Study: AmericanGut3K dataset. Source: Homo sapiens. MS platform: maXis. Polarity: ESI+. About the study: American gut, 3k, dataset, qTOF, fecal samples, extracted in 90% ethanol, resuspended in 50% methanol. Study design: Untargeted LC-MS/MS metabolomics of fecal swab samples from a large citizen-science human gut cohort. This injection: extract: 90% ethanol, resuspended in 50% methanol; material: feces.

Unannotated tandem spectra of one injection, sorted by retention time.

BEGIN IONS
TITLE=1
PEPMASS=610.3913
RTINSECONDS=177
608.3849 100
591.3588 44
133.0850 29
89.0594 27
592.3620 14
177.1112 13
610.3911 8
221.1370 3
END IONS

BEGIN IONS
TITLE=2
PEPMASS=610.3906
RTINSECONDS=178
608.3858 100
591.3597 45
133.0851 30
89.0592 28
592.3621 14
177.1111 12
610.3887 7
87.0437 4
END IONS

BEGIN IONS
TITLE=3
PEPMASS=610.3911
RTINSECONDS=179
608.3851 100
591.3586 44
133.0857 24
89.0594 22
592.3629 13
177.1114 9
610.3909 8
END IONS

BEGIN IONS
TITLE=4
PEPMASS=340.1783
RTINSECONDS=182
340.1770 100
89.0608 2
177.1093 2
337.6717 1
133.0857 1
338.1806 1
329.6855 1
188.1056 1
102.0670 1
171.8275 1
189.0405 1
159.0447 1
331.2343 1
335.0053 1
END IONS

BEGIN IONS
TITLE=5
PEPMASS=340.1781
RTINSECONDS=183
340.1775 100
338.1747 5
89.0588 2
133.0870 2
337.6717 2
337.1650 1
210.1299 1
144.0751 1
90.0632 1
177.1123 1
316.1678 1
243.0496 1
272.2920 1
219.1115 1
155.0651 1
188.1219 1
222.7977 1
135.0888 1
END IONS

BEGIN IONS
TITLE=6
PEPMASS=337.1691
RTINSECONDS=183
337.1696 100
133.0854 11
166.0882 9
144.0765 9
89.0586 9
188.1035 6
315.1552 6
329.1873 6
251.0808 5
210.1171 5
240.1107 5
321.1219 3
207.0563 3
277.0956 3
177.1104 3
152.0629 2
254.1453 2
181.0371 2
END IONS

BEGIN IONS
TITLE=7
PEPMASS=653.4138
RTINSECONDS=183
653.4157 100
635.3857 92
133.0852 41
89.0593 36
177.1109 24
636.3884 23
221.1362 10
637.3871 7
309.1883 6
131.0699 6
178.1143 5
134.0889 4
353.2150 4
650.3649 3
175.0937 3
END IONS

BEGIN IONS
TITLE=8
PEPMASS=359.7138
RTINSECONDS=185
89.0593 100
144.0749 70
166.0910 59
133.0851 58
351.1961 56
188.1032 41
210.1164 35
232.1279 26
177.1108 20
207.0518 17
163.0269 14
351.7007 14
221.1382 11
254.1432 11
134.0878 9
251.0831 9
337.1640 9
90.0630 8
END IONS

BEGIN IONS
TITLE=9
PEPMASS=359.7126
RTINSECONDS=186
89.0591 100
133.0852 54
166.0891 50
351.2036 41
144.0752 37
188.1024 34
177.1104 33
207.0532 22
210.1169 18
277.0958 13
337.1721 12
233.0676 12
232.1293 11
284.1381 11
351.6991 11
221.1433 10
337.6680 10
189.0424 9
END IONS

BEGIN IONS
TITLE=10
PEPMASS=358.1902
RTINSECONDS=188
89.0592 100
177.1133 57
166.0886 54
103.0398 39
144.0773 38
133.0871 33
188.1025 31
340.2073 23
351.7043 20
191.0931 19
346.0000 18
189.0438 18
323.1677 17
249.1178 16
348.7257 16
349.2129 14
356.2393 14
89.0423 14
END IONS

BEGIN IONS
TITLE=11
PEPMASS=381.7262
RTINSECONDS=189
133.0848 100
89.0598 68
188.1042 49
373.2119 44
177.1104 36
166.0883 34
144.0772 30
232.1293 22
210.1165 22
233.0682 14
145.0162 12
221.1368 12
251.0799 12
276.1569 11
175.0908 10
254.1378 10
90.0619 8
321.1231 7
END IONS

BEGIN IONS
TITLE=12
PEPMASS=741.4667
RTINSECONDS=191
741.4640 100
133.0846 97
89.0598 52
723.4403 51
177.1119 30
724.4328 28
397.2478 12
738.4091 12
87.0453 12
221.1356 11
265.1622 9
725.4408 6
719.0236 6
139.0683 6
591.2122 6
739.4204 6
549.5908 5
117.0884 5
END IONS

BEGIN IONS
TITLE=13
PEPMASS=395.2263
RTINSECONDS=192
89.0594 100
133.0847 69
166.0877 34
177.1115 34
188.1011 19
155.0986 17
199.1235 16
144.0747 14
221.1378 13
210.1167 13
80.0554 11
232.1297 10
178.1165 9
124.0781 9
243.1484 9
393.2072 8
134.0921 7
142.0933 6
END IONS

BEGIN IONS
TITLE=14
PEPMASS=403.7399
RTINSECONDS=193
133.0848 100
89.0595 89
188.1036 63
177.1108 57
144.0781 40
395.2265 38
166.0905 26
210.1128 25
232.1291 23
199.1250 20
221.1364 19
381.1985 18
395.7320 18
90.0631 18
384.2379 16
155.0979 16
233.0686 15
384.7431 15
END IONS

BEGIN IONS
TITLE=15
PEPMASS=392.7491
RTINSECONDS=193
89.0590 100
133.0850 87
177.1109 46
199.1250 29
155.0985 27
144.0778 22
166.0889 20
384.2373 18
221.1381 17
391.1949 16
124.0793 15
243.1513 10
146.0934 9
102.0664 9
131.0670 8
188.1034 8
265.1610 7
80.0538 6
END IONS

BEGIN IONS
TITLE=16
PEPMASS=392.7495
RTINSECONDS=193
89.0590 100
133.0855 89
177.1118 60
199.1231 34
155.1002 22
102.0668 22
166.0894 19
188.1001 18
384.2335 15
391.1935 15
221.1356 14
243.1528 13
265.1669 13
144.0750 12
87.0413 11
210.1159 7
146.0928 5
168.1066 5
END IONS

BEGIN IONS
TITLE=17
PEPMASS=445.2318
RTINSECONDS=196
445.2288 100
250.1447 52
267.1703 46
137.0583 39
268.1772 15
138.0592 6
178.8824 5
377.8948 5
122.0374 5
188.0997 5
149.1316 5
319.0454 4
267.2018 4
137.0307 4
180.0765 4
263.1447 4
341.0594 4
393.2716 4
END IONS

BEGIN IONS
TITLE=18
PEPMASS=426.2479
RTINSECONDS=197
89.0592 100
417.2417 96
133.0848 78
210.1150 57
166.0879 53
144.0748 46
188.1020 40
417.7397 38
177.1120 35
232.1285 33
254.1384 24
406.7511 24
276.1537 13
426.2520 12
298.1676 11
418.7442 11
178.1111 9
196.0862 8
END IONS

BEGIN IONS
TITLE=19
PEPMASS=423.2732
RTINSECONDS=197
133.0851 100
89.0592 82
166.0915 45
177.1142 44
406.2481 44
417.2385 41
406.7533 33
210.1192 32
188.1035 29
421.2273 25
254.1427 21
407.2489 20
199.1221 19
414.7580 15
384.2304 15
102.0718 13
139.0506 13
276.1559 12
END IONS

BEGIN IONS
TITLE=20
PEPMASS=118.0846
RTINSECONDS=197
118.0859 100
98.0206 14
91.0503 8
END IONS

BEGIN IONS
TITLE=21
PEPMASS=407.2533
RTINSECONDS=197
89.0594 100
177.1111 96
133.0853 92
155.0987 45
102.0673 23
80.0559 18
124.0795 12
221.1342 10
283.1731 10
265.1647 9
168.1064 8
134.0868 8
146.0908 8
384.7357 8
239.1393 7
164.1036 7
243.1505 7
351.1281 7
END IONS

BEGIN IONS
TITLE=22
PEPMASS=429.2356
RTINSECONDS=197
429.2345 100
89.0590 31
146.0400 27
133.0847 25
167.1010 22
177.1041 20
87.0458 19
230.1375 19
427.2493 19
144.0786 17
348.0492 17
427.0711 17
418.7466 17
199.1219 16
139.0948 16
196.1545 16
339.2068 16
297.0537 15
END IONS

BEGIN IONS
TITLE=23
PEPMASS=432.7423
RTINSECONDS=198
103.0389 100
133.0857 56
147.0654 56
89.0609 49
424.7328 48
144.0733 45
424.2294 32
221.1435 28
181.0844 28
251.0873 28
188.1016 27
327.1709 27
374.6885 25
163.0979 22
173.0652 22
175.1000 21
261.1370 21
275.1185 21
END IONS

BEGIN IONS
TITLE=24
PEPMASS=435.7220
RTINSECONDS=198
133.0857 100
435.7193 80
89.0595 45
221.1352 19
134.0880 14
166.0817 14
188.1038 13
403.0089 11
253.1367 10
433.2002 10
90.0614 10
207.0534 9
265.1602 9
89.0410 9
103.0438 9
415.2484 9
199.1254 8
384.7431 8
END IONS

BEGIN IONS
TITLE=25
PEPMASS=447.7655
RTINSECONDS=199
133.0853 100
89.0592 92
439.2543 66
210.1177 42
254.1429 39
177.1125 37
188.1022 35
166.0895 35
232.1282 33
439.7521 24
221.1412 16
428.2562 16
276.1609 15
144.0741 14
440.2568 12
429.2911 10
417.2447 9
199.1234 9
END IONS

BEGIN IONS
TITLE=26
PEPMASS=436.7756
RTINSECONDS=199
89.0590 100
133.0845 89
177.1107 45
221.1356 41
199.1264 22
166.0899 21
155.1008 20
428.2614 20
188.1013 18
87.0451 16
134.0875 14
243.1499 13
254.1458 12
435.2269 11
353.2199 11
239.1461 10
144.0793 10
428.7644 9
END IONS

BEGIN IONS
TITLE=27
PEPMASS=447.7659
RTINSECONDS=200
89.0592 100
133.0856 89
210.1141 55
439.2564 44
144.0773 42
177.1090 41
188.1043 40
254.1378 39
221.1388 37
439.7504 36
232.1293 24
276.1541 23
428.2665 21
166.0922 21
102.0667 19
437.2736 18
243.1478 14
436.7815 14
END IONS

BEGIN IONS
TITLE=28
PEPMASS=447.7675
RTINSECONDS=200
89.0589 100
439.2524 62
133.0847 57
210.1180 45
428.2625 43
188.1021 42
166.0897 38
177.1093 36
232.1243 23
199.1228 23
221.1345 21
254.1361 20
440.2615 19
261.1328 19
103.0374 16
239.1206 15
195.0920 12
439.7573 11
END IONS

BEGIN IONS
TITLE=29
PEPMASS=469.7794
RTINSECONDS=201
133.0848 100
89.0601 83
461.2648 70
177.1108 55
210.1154 40
166.0897 39
188.1004 27
458.7860 24
232.1289 18
461.7650 17
254.1438 17
131.0690 16
221.1380 16
450.2795 15
459.7903 13
251.0829 12
144.0764 10
124.0812 9
END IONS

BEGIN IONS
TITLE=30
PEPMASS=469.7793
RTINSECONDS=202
89.0590 100
133.0843 73
461.2680 62
177.1104 48
166.0919 30
461.7690 29
210.1141 27
188.1020 22
232.1290 20
144.0766 19
458.7865 18
254.1405 15
243.1504 13
450.2740 12
397.2379 7
219.1210 7
134.0899 7
459.2863 7
END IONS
